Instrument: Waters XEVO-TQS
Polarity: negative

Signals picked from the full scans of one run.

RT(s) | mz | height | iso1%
22 | 208.064 | 2.5e6 | -
25 | 336.804 | 3.1e6 | -
25 | 180.215 | 2.6e6 | -
27 | 337.316 | 2.8e6 | -
27 | 179.831 | 2.7e6 | -
30 | 336.996 | 3.0e6 | -
30 | 281.109 | 3.0e6 | -
33 | 62.283 | 3.5e6 | -
33 | 127.781 | 3.2e6 | -
35 | 339.941 | 3.1e6 | -
35 | 339.813 | 2.4e6 | -
38 | 339.749 | 3.2e6 | -
38 | 479.235 | 3.2e6 | -
38 | 381.167 | 3.1e6 | -
38 | 179.895 | 2.2e6 | -
41 | 337.380 | 3.2e6 | -
41 | 312.862 | 3.1e6 | -
43 | 146.859 | 4.8e6 | -
43 | 61.451 | 4.4e6 | -
43 | 147.179 | 4.0e6 | -
43 | 364.779 | 3.7e6 | -
43 | 340.005 | 3.5e6 | -
43 | 365.355 | 3.5e6 | -
43 | 365.419 | 3.4e6 | -
43 | 479.363 | 3.1e6 | -
46 | 340.069 | 3.5e6 | -
49 | 146.539 | 4.7e6 | -
49 | 127.973 | 3.3e6 | -
49 | 158.768 | 2.8e6 | -
49 | 336.740 | 2.7e6 | -
51 | 284.630 | 3.0e6 | -
51 | 268.754 | 2.5e6 | -
54 | 337.188 | 3.5e6 | -
54 | 451.518 | 2.9e6 | -
54 | 298.778 | 2.3e6 | -
56 | 61.515 | 5.5e6 | -
59 | 221.636 | 3.3e6 | -
59 | 221.572 | 3.3e6 | -
59 | 221.700 | 3.2e6 | -
59 | 337.316 | 3.1e6 | -
59 | 280.981 | 2.6e6 | -
59 | 312.798 | 2.6e6 | -
59 | 312.734 | 2.5e6 | -
62 | 217.411 | 3.8e6 | -
62 | 299.098 | 3.0e6 | -
62 | 299.162 | 2.6e6 | -
64 | 336.932 | 3.7e6 | -
64 | 281.173 | 2.4e6 | -
64 | 207.616 | 2.3e6 | -
67 | 225.669 | 3.7e6 | -
67 | 298.714 | 3.5e6 | -
67 | 214.210 | 3.4e6 | -
70 | 298.586 | 2.8e6 | -
70 | 127.588 | 2.4e6 | -
70 | 256.590 | 2.3e6 | -
72 | 207.872 | 2.7e6 | -
72 | 62.283 | 2.4e6 | -
72 | 451.582 | 2.3e6 | -
75 | 221.380 | 2.7e6 | -
75 | 180.215 | 2.6e6 | -
75 | 116.320 | 2.2e6 | -
78 | 146.475 | 3.9e6 | -
78 | 298.778 | 2.9e6 | -
78 | 225.605 | 2.5e6 | -
78 | 313.054 | 2.4e6 | -
80 | 61.579 | 5.3e6 | -
80 | 223.621 | 5.3e6 | -
80 | 479.363 | 3.5e6 | -
80 | 225.733 | 3.0e6 | -
80 | 221.764 | 2.6e6 | -
83 | 147.244 | 3.1e6 | -
83 | 223.172 | 3.0e6 | -
83 | 312.414 | 2.8e6 | -
85 | 225.477 | 2.3e6 | -
88 | 340.389 | 3.1e6 | -
88 | 340.197 | 2.9e6 | -
88 | 225.925 | 2.9e6 | -
91 | 180.023 | 2.9e6 | -
91 | 127.652 | 2.3e6 | -
93 | 146.539 | 3.8e6 | -
93 | 280.917 | 3.2e6 | -
93 | 449.597 | 3.2e6 | -
93 | 221.892 | 3.1e6 | -
93 | 337.124 | 3.0e6 | -
93 | 179.703 | 2.2e6 | -
96 | 326.433 | 3.0e6 | -
96 | 266.833 | 2.8e6 | -
99 | 179.895 | 2.8e6 | -
99 | 253.005 | 2.6e6 | -
101 | 127.781 | 3.9e6 | -
101 | 478.915 | 3.5e6 | -
101 | 337.060 | 3.2e6 | -
101 | 326.498 | 2.3e6 | -
101 | 221.380 | 2.2e6 | -
104 | 339.941 | 4.0e6 | -
104 | 141.417 | 3.9e6 | -
104 | 298.714 | 3.2e6 | -
104 | 311.902 | 2.5e6 | -
104 | 298.650 | 2.2e6 | -
104 | 298.842 | 2.2e6 | -
